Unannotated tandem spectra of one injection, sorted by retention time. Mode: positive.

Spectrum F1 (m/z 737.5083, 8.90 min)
| m/z | rel. int. |
|---|---|
| 150.0963 | 64 |
| 159.0996 | 53 |
| 188.1401 | 55 |
| 191.1715 | 58 |
| 193.0916 | 62 |
| 206.1888 | 54 |
| 219.0965 | 51 |
| 220.2145 | 53 |
| 226.9549 | 61 |
| 238.1261 | 51 |
| 263.1037 | 50 |
| 444.2364 | 65 |
| 460.2942 | 55 |
| 472.3235 | 53 |
| 481.1407 | 51 |
| 486.8722 | 76 |
| 496.3199 | 54 |
| 531.3513 | 58 |
| 537.4014 | 100 |
| 538.3845 | 53 |
| 621.4289 | 59 |
| 641.4180 | 65 |
| 660.3438 | 58 |
| 714.9274 | 58 |
| 734.5695 | 65 |
| 735.0172 | 58 |
| 735.4841 | 54 |
| 735.8107 | 70 |

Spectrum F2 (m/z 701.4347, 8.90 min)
| m/z | rel. int. |
|---|---|
| 109.0877 | 18 |
| 123.0930 | 22 |
| 174.1387 | 18 |
| 185.1167 | 20 |
| 220.1731 | 17 |
| 316.1653 | 19 |
| 339.3519 | 19 |
| 373.1436 | 18 |
| 383.1533 | 19 |
| 405.7478 | 17 |
| 436.1979 | 25 |
| 447.1019 | 19 |
| 515.3748 | 19 |
| 533.5374 | 23 |
| 537.3911 | 43 |
| 584.5250 | 17 |
| 589.3093 | 48 |
| 629.3458 | 24 |
| 629.3826 | 23 |
| 630.3616 | 20 |
| 644.3591 | 42 |
| 645.3658 | 100 |
| 646.3646 | 84 |
| 647.3638 | 17 |
| 664.3328 | 29 |
| 676.4625 | 19 |
| 699.4368 | 29 |
| 701.4282 | 30 |

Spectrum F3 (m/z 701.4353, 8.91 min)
| m/z | rel. int. |
|---|---|
| 136.1177 | 20 |
| 158.1055 | 21 |
| 170.1538 | 22 |
| 187.0797 | 22 |
| 188.1456 | 22 |
| 229.1487 | 20 |
| 313.2877 | 21 |
| 338.7068 | 21 |
| 408.6877 | 20 |
| 426.2418 | 20 |
| 435.7325 | 21 |
| 437.4167 | 20 |
| 439.2021 | 37 |
| 452.3058 | 22 |
| 456.2041 | 22 |
| 548.5222 | 23 |
| 589.3033 | 74 |
| 590.3102 | 39 |
| 591.2957 | 22 |
| 603.2930 | 21 |
| 629.3397 | 29 |
| 644.2538 | 20 |
| 644.3507 | 66 |
| 645.3633 | 100 |
| 646.3699 | 38 |
| 666.4214 | 24 |
| 699.4809 | 35 |
| 701.4324 | 40 |

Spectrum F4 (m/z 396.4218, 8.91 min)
| m/z | rel. int. |
|---|---|
| 102.0861 | 14 |
| 123.1173 | 16 |
| 130.1612 | 15 |
| 131.1662 | 13 |
| 134.0954 | 11 |
| 137.9392 | 13 |
| 148.1180 | 16 |
| 171.0975 | 13 |
| 171.9812 | 11 |
| 180.9512 | 10 |
| 190.1637 | 14 |
| 198.1326 | 11 |
| 212.1035 | 12 |
| 223.1481 | 12 |
| 232.1963 | 11 |
| 254.2468 | 12 |
| 259.2087 | 15 |
| 268.2031 | 12 |
| 284.2970 | 12 |
| 285.2921 | 13 |
| 298.2473 | 12 |
| 314.1796 | 11 |
| 315.7620 | 11 |
| 340.2722 | 12 |
| 340.3553 | 42 |
| 341.3693 | 12 |
| 364.1483 | 13 |
| 396.4166 | 100 |

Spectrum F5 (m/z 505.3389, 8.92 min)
| m/z | rel. int. |
|---|---|
| 95.0449 | 22 |
| 130.0857 | 19 |
| 166.9884 | 16 |
| 169.1040 | 17 |
| 174.1255 | 16 |
| 193.1497 | 16 |
| 202.1675 | 20 |
| 203.1819 | 14 |
| 227.1468 | 21 |
| 228.0897 | 12 |
| 237.1473 | 16 |
| 317.1676 | 20 |
| 318.3242 | 12 |
| 374.1592 | 13 |
| 390.4795 | 14 |
| 390.9240 | 16 |
| 448.2936 | 14 |
| 465.3214 | 24 |
| 465.3766 | 13 |
| 483.3609 | 13 |
| 500.2873 | 21 |
| 502.3862 | 13 |
| 502.4174 | 17 |
| 503.0288 | 16 |
| 503.3019 | 50 |
| 503.3905 | 12 |
| 503.4336 | 13 |
| 505.3330 | 100 |

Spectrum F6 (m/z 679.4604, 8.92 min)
| m/z | rel. int. |
|---|---|
| 106.0676 | 19 |
| 120.0539 | 22 |
| 146.0687 | 20 |
| 203.1024 | 17 |
| 325.1031 | 18 |
| 341.3633 | 18 |
| 367.1625 | 19 |
| 372.1984 | 17 |
| 389.9095 | 19 |
| 396.4011 | 17 |
| 416.9572 | 18 |
| 496.2534 | 17 |
| 497.7931 | 21 |
| 537.3896 | 21 |
| 538.3891 | 26 |
| 552.3184 | 20 |
| 559.4980 | 17 |
| 567.3226 | 28 |
| 568.3444 | 22 |
| 569.3234 | 20 |
| 573.5244 | 19 |
| 596.8985 | 25 |
| 607.3987 | 18 |
| 642.9058 | 20 |
| 655.4666 | 22 |
| 677.4442 | 43 |
| 677.5873 | 17 |
| 679.4589 | 100 |

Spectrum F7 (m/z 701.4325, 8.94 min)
| m/z | rel. int. |
|---|---|
| 95.0856 | 22 |
| 109.1001 | 20 |
| 177.1667 | 20 |
| 194.1217 | 20 |
| 209.1024 | 21 |
| 228.1469 | 38 |
| 265.9683 | 25 |
| 267.0015 | 27 |
| 339.1683 | 23 |
| 340.3533 | 20 |
| 363.1537 | 22 |
| 401.1702 | 29 |
| 433.3135 | 23 |
| 473.3142 | 21 |
| 479.3869 | 22 |
| 497.2645 | 22 |
| 537.3964 | 25 |
| 542.4232 | 19 |
| 589.3205 | 55 |
| 602.3239 | 20 |
| 604.3707 | 21 |
| 645.3674 | 100 |
| 646.3695 | 57 |
| 647.3634 | 21 |
| 648.3658 | 32 |
| 664.3284 | 27 |
| 682.5268 | 25 |
| 701.4404 | 45 |

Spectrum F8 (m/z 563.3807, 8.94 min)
| m/z | rel. int. |
|---|---|
| 105.0003 | 48 |
| 122.0947 | 42 |
| 129.0729 | 63 |
| 129.9857 | 48 |
| 174.0886 | 34 |
| 187.0605 | 54 |
| 212.1034 | 31 |
| 214.8514 | 30 |
| 222.2243 | 46 |
| 247.1783 | 33 |
| 281.2889 | 42 |
| 283.0642 | 55 |
| 286.6854 | 34 |
| 327.3281 | 36 |
| 366.9716 | 38 |
| 392.1722 | 32 |
| 396.4127 | 34 |
| 428.2079 | 39 |
| 449.3347 | 35 |
| 489.5148 | 31 |
| 508.6686 | 31 |
| 519.4080 | 39 |
| 523.3768 | 35 |
| 525.3899 | 36 |
| 525.4218 | 35 |
| 526.3986 | 33 |
| 559.0505 | 32 |
| 561.3982 | 100 |

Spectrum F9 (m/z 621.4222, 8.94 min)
| m/z | rel. int. |
|---|---|
| 154.9258 | 9 |
| 163.1578 | 9 |
| 168.1941 | 11 |
| 168.9355 | 16 |
| 170.9383 | 13 |
| 180.9392 | 10 |
| 222.9494 | 17 |
| 240.9600 | 80 |
| 241.9596 | 24 |
| 242.9576 | 100 |
| 243.9645 | 12 |
| 248.0541 | 12 |
| 252.2165 | 12 |
| 282.7528 | 9 |
| 398.1407 | 12 |
| 409.1450 | 43 |
| 410.1472 | 21 |
| 411.1453 | 24 |
| 454.2082 | 12 |
| 455.2152 | 16 |
| 519.6303 | 10 |
| 577.3330 | 42 |
| 578.3361 | 52 |
| 579.3287 | 44 |
| 581.3452 | 9 |
| 585.3140 | 9 |
| 619.4006 | 11 |
| 621.4142 | 77 |

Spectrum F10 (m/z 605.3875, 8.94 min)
| m/z | rel. int. |
|---|---|
| 101.9614 | 10 |
| 123.0996 | 9 |
| 149.1346 | 12 |
| 202.1561 | 10 |
| 203.0654 | 8 |
| 207.0440 | 11 |
| 223.1153 | 12 |
| 259.1349 | 9 |
| 291.2732 | 12 |
| 337.2175 | 9 |
| 357.3514 | 9 |
| 369.1957 | 13 |
| 482.3722 | 10 |
| 487.4122 | 9 |
| 496.4969 | 14 |
| 537.3895 | 100 |
| 538.3939 | 43 |
| 539.3961 | 19 |
| 540.6494 | 10 |
| 563.3268 | 9 |
| 563.4591 | 12 |
| 602.3809 | 9 |
| 602.4442 | 18 |
| 602.5341 | 10 |
| 603.2606 | 10 |
| 603.4071 | 16 |
| 603.5049 | 14 |
| 603.5588 | 9 |

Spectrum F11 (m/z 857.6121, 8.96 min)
| m/z | rel. int. |
|---|---|
| 187.0688 | 8 |
| 189.0203 | 9 |
| 194.0941 | 8 |
| 199.0948 | 10 |
| 206.1831 | 8 |
| 219.1703 | 8 |
| 255.1649 | 8 |
| 271.2103 | 7 |
| 393.2928 | 8 |
| 487.4962 | 8 |
| 523.4033 | 8 |
| 539.3862 | 8 |
| 565.3179 | 8 |
| 572.3670 | 8 |
| 640.2544 | 10 |
| 683.9062 | 8 |
| 698.9468 | 9 |
| 700.4525 | 9 |
| 727.5060 | 11 |
| 755.5001 | 100 |
| 756.4984 | 37 |
| 757.0606 | 7 |
| 757.5033 | 27 |
| 760.1194 | 10 |
| 813.6041 | 8 |
| 815.5812 | 10 |
| 854.5908 | 10 |
| 857.6023 | 14 |

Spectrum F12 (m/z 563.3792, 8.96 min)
| m/z | rel. int. |
|---|---|
| 107.0930 | 21 |
| 108.0467 | 21 |
| 122.0979 | 26 |
| 137.1364 | 21 |
| 146.9866 | 32 |
| 158.9626 | 21 |
| 195.1743 | 19 |
| 196.1041 | 18 |
| 211.1395 | 26 |
| 226.9503 | 26 |
| 229.0617 | 21 |
| 247.1661 | 20 |
| 248.1088 | 19 |
| 282.2816 | 35 |
| 310.3112 | 18 |
| 320.1414 | 20 |
| 378.8244 | 19 |
| 399.2197 | 20 |
| 407.0359 | 20 |
| 519.3605 | 18 |
| 522.3818 | 23 |
| 523.4216 | 38 |
| 542.3589 | 21 |
| 548.4805 | 19 |
| 560.3807 | 22 |
| 561.4003 | 39 |
| 561.5103 | 41 |
| 563.3732 | 100 |

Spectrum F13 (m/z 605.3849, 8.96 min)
| m/z | rel. int. |
|---|---|
| 129.9836 | 15 |
| 133.0994 | 16 |
| 135.8946 | 15 |
| 162.9394 | 15 |
| 200.9469 | 17 |
| 247.0597 | 15 |
| 295.8155 | 21 |
| 306.1531 | 16 |
| 338.1578 | 18 |
| 437.2130 | 16 |
| 457.7956 | 18 |
| 470.2887 | 15 |
| 476.3333 | 17 |
| 531.4570 | 15 |
| 533.3123 | 16 |
| 536.5299 | 16 |
| 537.3948 | 100 |
| 538.3983 | 69 |
| 539.3892 | 22 |
| 540.3753 | 15 |
| 549.2032 | 18 |
| 563.3747 | 16 |
| 563.4283 | 19 |
| 565.4313 | 28 |
| 567.4376 | 21 |
| 586.4998 | 16 |
| 602.9533 | 16 |
| 603.4093 | 39 |

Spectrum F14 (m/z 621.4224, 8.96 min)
| m/z | rel. int. |
|---|---|
| 168.9370 | 33 |
| 170.9341 | 22 |
| 186.9535 | 17 |
| 222.9490 | 18 |
| 240.9584 | 92 |
| 241.9664 | 14 |
| 242.9555 | 90 |
| 243.9586 | 17 |
| 244.9541 | 13 |
| 304.1043 | 17 |
| 342.0908 | 17 |
| 409.1434 | 29 |
| 410.1605 | 13 |
| 411.1385 | 42 |
| 412.1479 | 22 |
| 454.2113 | 12 |
| 511.2739 | 12 |
| 537.3973 | 18 |
| 566.3362 | 14 |
| 577.3356 | 65 |
| 578.3333 | 21 |
| 578.4493 | 13 |
| 579.3316 | 64 |
| 579.4469 | 17 |
| 580.3391 | 17 |
| 619.4020 | 27 |
| 619.4726 | 12 |
| 621.4169 | 100 |

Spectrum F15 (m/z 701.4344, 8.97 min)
| m/z | rel. int. |
|---|---|
| 123.0798 | 39 |
| 158.9702 | 19 |
| 211.0932 | 16 |
| 214.1579 | 18 |
| 228.1459 | 17 |
| 229.1556 | 16 |
| 235.0922 | 15 |
| 285.0100 | 15 |
| 311.3007 | 16 |
| 426.2831 | 15 |
| 439.2045 | 16 |
| 497.2828 | 16 |
| 523.4216 | 20 |
| 538.3940 | 17 |
| 568.8536 | 16 |
| 577.3345 | 18 |
| 581.4689 | 19 |
| 589.3101 | 39 |
| 617.7433 | 15 |
| 625.3798 | 15 |
| 645.3688 | 100 |
| 646.3669 | 43 |
| 647.3765 | 17 |
| 648.4387 | 16 |
| 662.3792 | 15 |
| 678.1306 | 19 |
| 698.4750 | 20 |
| 699.4412 | 25 |

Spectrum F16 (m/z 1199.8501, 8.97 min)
| m/z | rel. int. |
|---|---|
| 189.8146 | 5 |
| 204.8393 | 5 |
| 207.0385 | 4 |
| 212.1239 | 5 |
| 221.8064 | 4 |
| 236.1370 | 5 |
| 243.0406 | 5 |
| 384.3724 | 6 |
| 419.9172 | 5 |
| 521.0837 | 4 |
| 533.1606 | 5 |
| 537.3934 | 100 |
| 538.0708 | 5 |
| 538.3975 | 29 |
| 539.3963 | 16 |
| 540.4120 | 5 |
| 542.0021 | 5 |
| 578.6887 | 4 |
| 658.4000 | 4 |
| 663.4604 | 4 |
| 676.3489 | 5 |
| 683.5679 | 5 |
| 684.3955 | 5 |
| 685.4429 | 9 |
| 686.4485 | 13 |
| 687.4589 | 5 |
| 731.4283 | 4 |
| 845.4370 | 5 |

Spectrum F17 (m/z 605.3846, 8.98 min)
| m/z | rel. int. |
|---|---|
| 109.1023 | 15 |
| 129.9881 | 16 |
| 184.1594 | 18 |
| 219.1820 | 13 |
| 223.1333 | 15 |
| 234.1593 | 13 |
| 270.2343 | 13 |
| 274.2077 | 15 |
| 319.1949 | 16 |
| 380.4104 | 14 |
| 393.2217 | 14 |
| 397.2973 | 13 |
| 429.4448 | 14 |
| 445.3320 | 20 |
| 495.2476 | 21 |
| 517.3694 | 17 |
| 537.3914 | 100 |
| 537.8676 | 13 |
| 538.3931 | 55 |
| 539.3908 | 16 |
| 540.3723 | 19 |
| 561.4064 | 17 |
| 563.4255 | 25 |
| 567.4473 | 18 |
| 568.4359 | 15 |
| 603.3198 | 13 |
| 603.4145 | 40 |
| 603.4528 | 20 |

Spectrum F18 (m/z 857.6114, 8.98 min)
| m/z | rel. int. |
|---|---|
| 137.8271 | 9 |
| 157.1061 | 9 |
| 194.9130 | 9 |
| 200.1352 | 10 |
| 239.1653 | 10 |
| 243.1337 | 16 |
| 244.1433 | 9 |
| 264.2802 | 8 |
| 284.1706 | 9 |
| 329.2288 | 10 |
| 340.1957 | 8 |
| 467.3820 | 8 |
| 475.8164 | 9 |
| 547.3484 | 8 |
| 554.3364 | 8 |
| 583.3645 | 11 |
| 584.4193 | 10 |
| 727.4823 | 9 |
| 753.4802 | 12 |
| 755.5003 | 100 |
| 756.5120 | 37 |
| 757.5046 | 25 |
| 758.5232 | 9 |
| 787.0322 | 11 |
| 797.5755 | 12 |
| 813.5762 | 14 |
| 854.5794 | 10 |
| 855.6293 | 9 |

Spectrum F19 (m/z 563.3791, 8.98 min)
| m/z | rel. int. |
|---|---|
| 133.0994 | 12 |
| 149.9817 | 10 |
| 163.1910 | 11 |
| 207.1416 | 10 |
| 220.9328 | 10 |
| 222.1355 | 10 |
| 226.9512 | 26 |
| 227.9445 | 10 |
| 311.2198 | 11 |
| 327.3356 | 10 |
| 359.2203 | 10 |
| 365.2050 | 10 |
| 391.2351 | 10 |
| 397.1227 | 11 |
| 410.1699 | 10 |
| 466.3863 | 10 |
| 473.7782 | 10 |
| 488.2875 | 11 |
| 493.4333 | 10 |
| 502.0028 | 12 |
| 510.4213 | 12 |
| 514.3182 | 16 |
| 523.3950 | 11 |
| 548.0051 | 14 |
| 561.3269 | 19 |
| 561.3675 | 14 |
| 561.4085 | 21 |
| 563.3760 | 100 |

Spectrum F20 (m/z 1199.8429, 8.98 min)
| m/z | rel. int. |
|---|---|
| 203.1451 | 4 |
| 207.2103 | 6 |
| 219.1753 | 4 |
| 226.9506 | 5 |
| 310.1218 | 4 |
| 340.9854 | 4 |
| 351.4021 | 4 |
| 378.9019 | 4 |
| 402.7747 | 5 |
| 418.2507 | 4 |
| 434.5121 | 5 |
| 435.4834 | 4 |
| 448.2516 | 3 |
| 498.8951 | 3 |
| 537.1339 | 5 |
| 537.3138 | 5 |
| 537.3928 | 100 |
| 537.5278 | 5 |
| 538.3062 | 4 |
| 538.3962 | 33 |
| 539.2209 | 4 |
| 539.3862 | 13 |
| 540.3954 | 3 |
| 541.3998 | 4 |
| 685.4367 | 19 |
| 686.4474 | 8 |
| 687.4267 | 4 |
| 687.4708 | 4 |

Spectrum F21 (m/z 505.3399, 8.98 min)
| m/z | rel. int. |
|---|---|
| 122.0992 | 22 |
| 135.1161 | 19 |
| 150.0890 | 21 |
| 183.1264 | 21 |
| 196.1124 | 22 |
| 221.1340 | 29 |
| 226.8980 | 21 |
| 229.1340 | 24 |
| 229.1912 | 19 |
| 241.1485 | 19 |
| 244.2117 | 24 |
| 259.1512 | 23 |
| 269.2047 | 18 |
| 295.2338 | 19 |
| 319.1877 | 19 |
| 357.1824 | 27 |
| 406.2613 | 19 |
| 413.2956 | 19 |
| 446.1094 | 20 |
| 470.9751 | 23 |
| 485.4549 | 19 |
| 489.3347 | 19 |
| 497.4380 | 21 |
| 502.3629 | 23 |
| 503.3210 | 20 |
| 503.4361 | 27 |
| 503.5603 | 23 |
| 505.3329 | 100 |

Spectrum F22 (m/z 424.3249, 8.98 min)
| m/z | rel. int. |
|---|---|
| 107.0806 | 46 |
| 133.0856 | 39 |
| 147.0795 | 45 |
| 158.9601 | 42 |
| 179.1326 | 43 |
| 193.0917 | 39 |
| 196.1100 | 42 |
| 198.1243 | 46 |
| 203.8890 | 44 |
| 222.1266 | 53 |
| 230.1534 | 47 |
| 232.1536 | 43 |
| 242.0952 | 46 |
| 256.1429 | 75 |
| 258.1909 | 48 |
| 273.2626 | 45 |
| 285.1746 | 42 |
| 290.2858 | 44 |
| 312.1842 | 100 |
| 331.0695 | 57 |
| 340.2214 | 49 |
| 340.2728 | 48 |
| 374.7679 | 48 |
| 384.1695 | 52 |
| 409.2934 | 52 |
| 419.9416 | 40 |
| 421.2151 | 48 |
| 422.4005 | 44 |

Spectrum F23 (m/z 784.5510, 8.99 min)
| m/z | rel. int. |
|---|---|
| 107.0703 | 13 |
| 122.0965 | 100 |
| 123.0988 | 26 |
| 225.0580 | 16 |
| 228.1800 | 17 |
| 251.1180 | 20 |
| 275.2864 | 14 |
| 299.2209 | 16 |
| 310.8408 | 13 |
| 362.9189 | 16 |
| 396.4012 | 17 |
| 448.3485 | 16 |
| 450.3821 | 14 |
| 487.2809 | 13 |
| 533.8731 | 14 |
| 538.3948 | 15 |
| 551.3311 | 24 |
| 551.3434 | 15 |
| 563.2188 | 16 |
| 663.4185 | 13 |
| 663.4607 | 41 |
| 679.4268 | 14 |
| 733.4966 | 16 |
| 734.6182 | 14 |
| 739.4920 | 14 |
| 739.5732 | 15 |
| 761.9751 | 15 |
| 781.3752 | 16 |

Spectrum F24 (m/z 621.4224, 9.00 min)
| m/z | rel. int. |
|---|---|
| 100.0751 | 11 |
| 108.0797 | 15 |
| 158.9650 | 11 |
| 168.9364 | 26 |
| 170.9359 | 22 |
| 196.9437 | 18 |
| 206.2601 | 10 |
| 222.9558 | 13 |
| 224.9437 | 15 |
| 240.9601 | 100 |
| 241.9635 | 12 |
| 241.9928 | 11 |
| 242.9564 | 73 |
| 260.9740 | 11 |
| 273.1703 | 10 |
| 315.2210 | 10 |
| 409.1432 | 32 |
| 410.1431 | 14 |
| 411.1420 | 41 |
| 412.1621 | 16 |
| 463.8577 | 13 |
| 577.3265 | 53 |
| 578.3365 | 36 |
| 579.3321 | 50 |
| 580.3395 | 12 |
| 580.3720 | 11 |
| 619.3958 | 24 |
| 621.4142 | 44 |

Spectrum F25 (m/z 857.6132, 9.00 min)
| m/z | rel. int. |
|---|---|
| 113.0984 | 25 |
| 133.0809 | 31 |
| 199.0637 | 29 |
| 199.1311 | 23 |
| 214.1576 | 24 |
| 259.1445 | 29 |
| 261.1505 | 23 |
| 315.1927 | 23 |
| 384.0677 | 25 |
| 455.3626 | 23 |
| 469.3822 | 25 |
| 495.2649 | 29 |
| 537.3990 | 26 |
| 539.3591 | 22 |
| 550.2339 | 25 |
| 553.8674 | 24 |
| 575.3749 | 24 |
| 580.4321 | 23 |
| 584.3466 | 25 |
| 755.5027 | 100 |
| 756.5007 | 83 |
| 757.5257 | 28 |
| 785.5673 | 23 |
| 811.5809 | 27 |
| 813.5571 | 51 |
| 854.5170 | 23 |
| 855.5917 | 28 |
| 857.6091 | 41 |

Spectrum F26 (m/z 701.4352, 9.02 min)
| m/z | rel. int. |
|---|---|
| 75.9224 | 13 |
| 94.0694 | 13 |
| 147.0589 | 14 |
| 160.8273 | 14 |
| 164.1125 | 13 |
| 214.7872 | 13 |
| 228.1454 | 35 |
| 229.1532 | 21 |
| 239.0963 | 13 |
| 253.2195 | 13 |
| 311.2898 | 15 |
| 350.1977 | 14 |
| 355.1429 | 13 |
| 356.1502 | 17 |
| 416.3029 | 15 |
| 489.3167 | 13 |
| 497.2804 | 20 |
| 563.8655 | 13 |
| 617.3753 | 26 |
| 629.3397 | 13 |
| 645.3591 | 85 |
| 646.3666 | 41 |
| 646.4377 | 14 |
| 647.3643 | 14 |
| 698.4766 | 13 |
| 699.4656 | 25 |
| 699.5618 | 15 |
| 701.4309 | 100 |

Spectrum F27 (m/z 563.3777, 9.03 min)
| m/z | rel. int. |
|---|---|
| 108.0859 | 11 |
| 157.1509 | 13 |
| 158.9613 | 10 |
| 163.1553 | 12 |
| 191.0696 | 12 |
| 226.9535 | 36 |
| 236.1796 | 11 |
| 252.8680 | 12 |
| 282.2778 | 39 |
| 310.3038 | 14 |
| 310.3354 | 11 |
| 329.1924 | 12 |
| 333.2310 | 13 |
| 349.1779 | 13 |
| 362.9338 | 11 |
| 447.2910 | 15 |
| 464.4237 | 12 |
| 483.9865 | 11 |
| 499.3971 | 12 |
| 522.3560 | 11 |
| 522.4061 | 16 |
| 524.3731 | 11 |
| 533.3301 | 13 |
| 541.4086 | 11 |
| 560.5103 | 11 |
| 561.3285 | 21 |
| 561.3900 | 33 |
| 563.3725 | 100 |

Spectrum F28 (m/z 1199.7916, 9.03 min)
| m/z | rel. int. |
|---|---|
| 136.8241 | 8 |
| 158.9625 | 8 |
| 173.9075 | 8 |
| 206.1231 | 8 |
| 219.1756 | 11 |
| 220.1759 | 9 |
| 243.1335 | 8 |
| 259.1733 | 9 |
| 265.9748 | 11 |
| 455.8511 | 9 |
| 488.7665 | 8 |
| 518.5783 | 10 |
| 537.3936 | 42 |
| 538.3930 | 12 |
| 539.4349 | 9 |
| 539.8445 | 8 |
| 563.2209 | 9 |
| 566.8705 | 9 |
| 685.4388 | 21 |
| 757.7938 | 11 |
| 965.0627 | 9 |
| 971.7455 | 8 |
| 1044.0151 | 11 |
| 1091.1226 | 9 |
| 1174.4325 | 8 |
| 1197.7626 | 24 |
| 1198.2677 | 8 |
| 1199.7773 | 100 |

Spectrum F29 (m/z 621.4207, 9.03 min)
| m/z | rel. int. |
|---|---|
| 158.9574 | 13 |
| 168.9435 | 11 |
| 216.2042 | 16 |
| 217.7580 | 13 |
| 222.9548 | 19 |
| 240.9603 | 85 |
| 241.9543 | 11 |
| 241.9758 | 15 |
| 242.9560 | 57 |
| 275.7652 | 11 |
| 275.9503 | 13 |
| 310.1005 | 12 |
| 313.1838 | 18 |
| 375.1915 | 12 |
| 410.1465 | 11 |
| 411.1426 | 19 |
| 412.1429 | 11 |
| 537.3027 | 18 |
| 538.2964 | 11 |
| 556.4418 | 11 |
| 578.3418 | 11 |
| 579.3307 | 28 |
| 579.4468 | 22 |
| 580.3385 | 11 |
| 581.3511 | 11 |
| 619.3608 | 14 |
| 619.3977 | 23 |
| 621.4161 | 100 |

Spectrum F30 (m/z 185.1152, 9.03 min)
| m/z | rel. int. |
|---|---|
| 59.9968 | 65 |
| 82.9778 | 60 |
| 98.9473 | 60 |
| 115.0519 | 57 |
| 116.9813 | 57 |
| 120.9450 | 51 |
| 122.1343 | 54 |
| 126.9674 | 47 |
| 128.0506 | 62 |
| 128.9621 | 50 |
| 130.0697 | 76 |
| 130.9496 | 50 |
| 143.0773 | 66 |
| 144.1004 | 75 |
| 155.0745 | 72 |
| 156.0641 | 100 |
| 169.0816 | 90 |
| 170.0940 | 54 |
| 171.0987 | 82 |
| 171.1235 | 49 |
| 181.0903 | 60 |

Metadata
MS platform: maXis
This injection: extract: methanol; run type: standard; dose: 10 µM
Study: NIH Pharmacologically Active Library
MassIVE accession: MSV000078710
